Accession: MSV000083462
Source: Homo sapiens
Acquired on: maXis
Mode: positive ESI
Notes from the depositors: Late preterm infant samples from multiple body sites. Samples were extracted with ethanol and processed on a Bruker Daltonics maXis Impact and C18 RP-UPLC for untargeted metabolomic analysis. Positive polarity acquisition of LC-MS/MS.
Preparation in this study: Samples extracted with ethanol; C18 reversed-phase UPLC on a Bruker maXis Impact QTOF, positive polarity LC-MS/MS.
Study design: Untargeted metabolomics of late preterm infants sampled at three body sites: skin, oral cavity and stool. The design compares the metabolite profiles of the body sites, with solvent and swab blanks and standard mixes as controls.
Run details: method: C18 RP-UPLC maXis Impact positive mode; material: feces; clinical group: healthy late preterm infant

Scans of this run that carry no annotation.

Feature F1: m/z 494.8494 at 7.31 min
{71.0883, 21}
{89.0621, 69}
{133.0878, 100}
{144.0824, 33}
{177.1145, 95}
{184.0770, 22}
{221.1404, 30}
{289.1699, 36}
{333.1907, 44}
{492.3041, 29}

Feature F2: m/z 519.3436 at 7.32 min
{89.0617, 9}
{133.0873, 5}
{144.0801, 3}
{177.1148, 5}
{333.1979, 3}
{362.7417, 2}
{395.1379, 2}
{419.2270, 2}
{433.1942, 2}
{449.1696, 5}
{494.3225, 2}
{516.3339, 15}
{516.8334, 8}
{517.3809, 32}
{519.3410, 100}

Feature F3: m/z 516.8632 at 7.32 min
{89.0616, 100}
{133.0869, 59}
{166.0943, 28}
{177.1130, 34}
{183.2131, 30}
{199.0993, 21}
{289.1608, 30}
{411.1371, 22}
{449.1674, 44}
{494.3188, 25}
{514.2903, 37}
{514.3214, 61}
{514.8260, 29}

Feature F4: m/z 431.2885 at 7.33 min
{89.0622, 14}
{105.0343, 10}
{145.1026, 10}
{215.0273, 14}
{251.0856, 9}
{309.2772, 12}
{393.3615, 10}
{407.0642, 13}
{428.2791, 41}
{428.7828, 43}
{429.2878, 11}
{429.3230, 65}
{429.7844, 9}
{431.2849, 100}

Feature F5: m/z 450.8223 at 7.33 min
{89.0613, 100}
{133.0872, 74}
{177.1163, 32}
{277.0994, 33}
{385.3144, 22}
{413.2928, 22}
{428.2765, 26}

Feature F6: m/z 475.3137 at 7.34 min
{89.0618, 6}
{102.0690, 4}
{105.0381, 4}
{133.0876, 14}
{144.0790, 5}
{177.1169, 7}
{289.1652, 4}
{333.1971, 4}
{377.2186, 3}
{431.1501, 3}
{449.1690, 3}
{472.2510, 3}
{472.3044, 29}
{472.8037, 17}
{473.3092, 11}
{473.3522, 81}
{475.3134, 100}

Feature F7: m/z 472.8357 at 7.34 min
{71.0878, 21}
{89.0616, 84}
{133.0882, 100}
{144.0780, 25}
{177.1133, 63}
{207.0568, 37}
{289.1656, 32}
{333.1922, 33}
{377.2170, 23}
{433.1962, 20}
{471.3350, 20}

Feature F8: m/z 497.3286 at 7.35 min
{87.0407, 2}
{89.0613, 6}
{133.0860, 7}
{144.0788, 3}
{177.1154, 3}
{289.1670, 3}
{333.1929, 3}
{415.1820, 2}
{433.1955, 2}
{481.2674, 2}
{494.3193, 14}
{494.5757, 5}
{494.8208, 11}
{495.3145, 4}
{495.5775, 4}
{497.3280, 100}

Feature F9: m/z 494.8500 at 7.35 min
{85.1027, 25}
{89.0612, 76}
{105.0362, 27}
{133.0893, 100}
{144.0782, 54}
{166.0952, 26}
{177.1131, 92}
{277.1024, 25}
{333.1923, 55}
{428.2842, 31}
{492.3052, 32}
{492.8080, 31}
{493.3345, 35}

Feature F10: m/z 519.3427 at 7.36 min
{89.0608, 3}
{105.0380, 6}
{133.0867, 8}
{166.0921, 4}
{177.1144, 8}
{221.1425, 5}
{449.1743, 4}
{516.3347, 16}
{516.8373, 18}
{517.3806, 76}
{519.3409, 100}

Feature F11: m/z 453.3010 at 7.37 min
{71.0867, 3}
{85.1040, 4}
{89.0615, 5}
{105.0343, 7}
{133.0877, 7}
{149.0604, 5}
{177.1142, 3}
{207.0578, 4}
{215.0278, 4}
{221.1429, 3}
{233.0729, 6}
{251.0829, 5}
{296.2025, 4}
{337.1076, 3}
{428.2818, 3}
{429.2747, 3}
{450.2912, 31}
{450.7937, 26}
{451.2944, 10}
{451.4306, 4}
{453.3008, 100}

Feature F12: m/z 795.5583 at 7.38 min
{133.0881, 1}
{264.2713, 1}
{792.6090, 1}
{795.5576, 100}

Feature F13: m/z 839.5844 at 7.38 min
{89.0625, 1}
{133.0879, 2}
{177.1151, 1}
{836.6290, 1}
{839.5858, 100}

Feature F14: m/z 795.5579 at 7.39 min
{89.0616, 1}
{133.0886, 1}
{795.5578, 100}

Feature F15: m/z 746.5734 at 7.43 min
{85.1027, 6}
{87.0461, 4}
{89.0617, 48}
{99.1185, 4}
{113.1335, 7}
{117.0931, 8}
{125.1354, 4}
{127.1535, 5}
{131.0727, 5}
{133.0882, 100}
{134.0909, 6}
{141.1672, 4}
{161.1174, 3}
{175.0980, 3}
{177.1148, 56}
{178.1165, 7}
{183.2127, 16}
{221.1422, 12}
{227.2426, 8}
{265.1675, 7}
{271.2644, 14}
{283.1754, 3}
{309.1926, 6}
{315.2915, 7}
{415.2631, 4}
{503.3093, 4}
{547.3401, 9}
{729.5491, 27}
{730.5613, 10}
{746.5713, 49}

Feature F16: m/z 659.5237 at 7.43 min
{85.1036, 9}
{87.0459, 4}
{89.0619, 44}
{99.1190, 3}
{113.1336, 6}
{117.0932, 10}
{127.1515, 7}
{131.0712, 4}
{133.0877, 100}
{134.0903, 6}
{141.1676, 4}
{177.1149, 48}
{178.1169, 6}
{183.2136, 15}
{221.1414, 11}
{227.2436, 4}
{265.1683, 5}
{271.2658, 8}
{309.1963, 3}
{315.2943, 8}
{355.2861, 11}
{459.2853, 15}
{641.4940, 21}
{642.4951, 7}
{659.5200, 13}

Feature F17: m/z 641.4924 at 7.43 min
{133.0878, 8}
{325.2031, 100}
{326.2075, 19}
{337.1090, 75}
{338.1124, 13}

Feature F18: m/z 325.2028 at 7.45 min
{179.0050, 3}
{197.0146, 4}
{215.0293, 3}
{269.1407, 12}
{285.0699, 2}
{325.2025, 100}

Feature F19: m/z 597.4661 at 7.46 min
{71.0875, 6}
{85.1026, 18}
{87.0458, 5}
{89.0616, 46}
{113.1357, 5}
{117.0923, 12}
{131.0704, 6}
{133.0876, 100}
{177.0918, 5}
{177.1147, 42}
{183.2140, 10}
{267.0579, 5}
{271.2700, 5}
{371.2293, 5}
{384.2510, 11}
{407.0680, 7}
{415.2719, 7}
{595.2633, 8}

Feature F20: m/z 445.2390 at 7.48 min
{177.0310, 5}
{179.0704, 17}
{259.0372, 14}
{287.1058, 4}
{315.1011, 18}
{333.1120, 10}
{343.1696, 5}
{371.1643, 4}
{389.1758, 25}
{390.1790, 4}
{443.3405, 100}
{445.2390, 55}

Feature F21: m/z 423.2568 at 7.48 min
{134.9861, 11}
{152.9969, 45}
{162.9813, 36}
{180.9920, 100}
{181.9953, 4}
{199.0026, 16}
{237.0551, 5}

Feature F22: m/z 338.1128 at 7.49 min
{105.0362, 24}
{147.1145, 21}
{207.0557, 21}
{251.0834, 45}
{280.2674, 65}
{298.2740, 100}
{338.1129, 86}

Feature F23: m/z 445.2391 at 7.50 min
{179.0703, 5}
{259.0374, 4}
{315.1015, 6}
{389.1759, 7}
{443.3406, 100}
{445.2390, 15}

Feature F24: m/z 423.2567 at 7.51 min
{134.9861, 11}
{152.9968, 44}
{162.9814, 33}
{180.9919, 100}
{181.9951, 4}
{199.0028, 16}
{237.0554, 5}

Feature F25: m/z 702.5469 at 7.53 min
{85.1030, 8}
{87.0450, 6}
{89.0617, 37}
{99.1194, 3}
{113.1335, 4}
{117.0920, 7}
{127.1498, 5}
{133.0872, 100}
{134.0909, 7}
{161.1189, 4}
{175.0977, 4}
{177.1148, 54}
{183.2133, 22}
{184.0786, 5}
{184.2167, 3}
{221.1420, 14}
{227.2398, 7}
{265.1670, 4}
{271.2665, 14}
{309.1919, 4}
{315.2943, 12}
{365.1429, 13}
{407.0625, 10}
{408.0683, 3}
{409.0603, 3}
{503.3131, 10}
{504.3115, 4}
{685.5199, 24}
{686.5204, 7}
{702.5480, 41}

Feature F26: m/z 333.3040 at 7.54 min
{105.0365, 28}
{149.0609, 100}
{150.0645, 12}
{215.0222, 3}
{240.2727, 6}

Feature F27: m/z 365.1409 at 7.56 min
{105.0339, 12}
{207.0543, 6}
{233.0710, 7}
{243.1003, 6}
{249.1246, 7}
{251.0814, 9}
{277.1006, 6}
{340.7229, 5}
{362.7330, 6}
{365.1413, 100}

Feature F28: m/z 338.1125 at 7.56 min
{167.0259, 26}
{207.0561, 72}
{233.0686, 38}
{249.1229, 22}
{251.0816, 69}
{277.1010, 64}
{321.1315, 23}
{338.1107, 100}

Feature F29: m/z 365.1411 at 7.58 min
{98.9786, 9}
{105.0342, 4}
{134.9995, 4}
{177.0111, 4}
{243.1054, 4}
{362.7455, 11}
{365.1410, 100}

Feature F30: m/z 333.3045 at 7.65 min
{89.0618, 8}
{105.0351, 27}
{149.0612, 100}
{150.0656, 10}
{215.0233, 7}
